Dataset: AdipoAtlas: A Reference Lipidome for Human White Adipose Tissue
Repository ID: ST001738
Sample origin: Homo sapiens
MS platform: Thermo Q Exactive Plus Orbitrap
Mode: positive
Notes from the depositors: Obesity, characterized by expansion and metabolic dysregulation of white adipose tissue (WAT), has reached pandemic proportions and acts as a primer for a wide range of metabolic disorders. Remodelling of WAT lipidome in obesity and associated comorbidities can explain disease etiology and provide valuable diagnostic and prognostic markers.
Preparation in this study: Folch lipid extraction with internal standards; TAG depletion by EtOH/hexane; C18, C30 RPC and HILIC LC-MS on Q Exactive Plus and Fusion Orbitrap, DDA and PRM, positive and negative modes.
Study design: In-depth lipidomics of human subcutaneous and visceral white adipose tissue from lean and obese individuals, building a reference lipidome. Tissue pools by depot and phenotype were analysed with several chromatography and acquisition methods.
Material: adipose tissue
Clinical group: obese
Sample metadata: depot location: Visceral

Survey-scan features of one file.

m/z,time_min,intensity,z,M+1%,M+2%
226.951,7.59,1.6e6,-,-,-
288.922,7.60,1.4e6,1,8,-
214.085,7.62,9.9e5,-,-,-
214.085,7.62,7.5e5,-,-,-
118.065,7.63,2.2e6,-,-,-
114.092,7.66,1.2e6,-,-,-
164.921,7.69,7.0e5,-,-,-
100.076,7.72,5.6e6,-,-,-
102.092,7.73,3.3e6,-,-,-
214.095,7.80,8.3e5,-,-,-
114.092,7.82,1.2e6,-,-,-
118.065,7.83,2.3e6,-,-,-
214.085,7.85,9.5e5,-,-,-
141.000,7.85,3.3e6,-,-,-
226.951,7.85,1.4e6,-,-,-
100.076,7.86,5.6e6,-,-,-
102.092,7.89,3.1e6,-,-,-
326.305,7.89,1.6e6,1,22,-
360.311,7.92,1.1e6,1,20,-
376.319,7.92,1.0e6,1,27,-
382.293,7.92,1.0e6,-,-,-
214.095,7.94,9.7e5,1,9,-
214.085,7.94,9.6e5,-,-,-
100.076,7.98,5.9e6,-,-,-
333.236,8.01,8.8e5,1,20,-
114.092,8.02,1.2e6,-,-,-
100.076,8.03,6.1e6,-,-,-
146.980,8.03,5.2e6,-,-,-
125.986,8.03,1.3e6,-,-,-
427.389,8.04,6.9e5,-,-,-
716.473,8.05,3.6e6,1,46,13
524.371,8.05,3.3e6,1,30,5
102.092,8.05,3.0e6,-,-,-
721.428,8.05,2.0e6,1,41,10
737.402,8.05,9.1e5,1,45,11
336.326,8.05,8.2e5,1,22,-
546.353,8.05,7.3e5,1,27,-
430.389,8.06,2.0e6,1,31,5
354.337,8.06,1.7e6,1,25,-
428.373,8.07,1.8e6,1,28,-
149.023,8.08,1.5e6,-,-,-
214.084,8.09,8.6e5,-,-,-
214.095,8.11,9.7e5,-,-,-
125.986,8.13,1.2e6,-,-,-
262.166,8.14,1.5e6,1,15,11
496.348,8.15,6.6e5,2,70,-
400.379,8.16,1.4e6,1,26,5
214.085,8.17,1.1e6,-,-,-
394.293,8.19,4.0e6,1,23,-
504.441,8.20,3.4e6,1,36,-
354.300,8.21,3.8e6,1,22,3
102.092,8.21,2.3e6,-,-,-
650.439,8.21,6.5e5,-,-,-
141.000,8.22,3.7e6,-,-,-
103.956,8.22,1.4e6,-,-,-
105.954,8.22,7.3e5,-,-,-
410.267,8.22,6.7e5,1,24,-
496.421,8.23,7.6e5,1,27,-
114.092,8.24,1.3e6,-,-,-
310.274,8.24,8.1e5,1,22,-
417.199,8.25,8.1e5,1,25,-
349.211,8.27,1.6e6,1,23,-
304.261,8.27,6.7e5,1,22,-
102.092,8.28,2.8e6,-,-,-
214.095,8.29,1.0e6,-,-,-
452.395,8.34,9.1e5,-,-,-
149.023,8.36,1.4e6,-,-,-
100.076,8.36,5.7e6,-,-,-
214.084,8.38,1.3e6,-,-,-
100.076,8.39,5.8e6,-,-,-
395.277,8.39,2.6e6,1,22,-
114.092,8.39,1.3e6,-,-,-
355.284,8.40,1.0e6,-,-,-
226.951,8.41,1.6e6,-,-,-
288.922,8.41,1.1e6,1,6,-
100.076,8.42,5.6e6,-,-,-
125.986,8.44,1.2e6,-,-,-
114.092,8.44,1.1e6,-,-,-
149.023,8.45,1.4e6,-,-,-
408.368,8.45,1.3e6,1,21,-
100.076,8.49,6.4e6,-,-,-
104.107,8.49,3.5e6,-,-,-
223.097,8.52,7.1e5,-,-,-
102.092,8.54,3.3e6,-,-,-
546.353,8.55,5.4e6,1,30,5
347.316,8.55,6.6e5,1,28,-
325.211,8.56,1.5e6,1,19,-
393.199,8.56,1.4e6,1,23,-
214.084,8.56,9.5e5,-,-,-
375.227,8.56,7.5e5,1,21,-
364.342,8.57,1.7e6,1,23,-
387.182,8.61,9.4e5,1,19,-
114.092,8.61,1.3e6,-,-,-
214.095,8.63,1.0e6,-,-,-
320.316,8.66,1.6e6,1,18,-
125.986,8.66,1.2e6,1,4,-
308.295,8.66,1.2e6,1,22,-
149.023,8.67,1.5e6,-,-,-
282.279,8.68,2.5e6,-,-,-
303.289,8.68,2.0e6,1,20,-
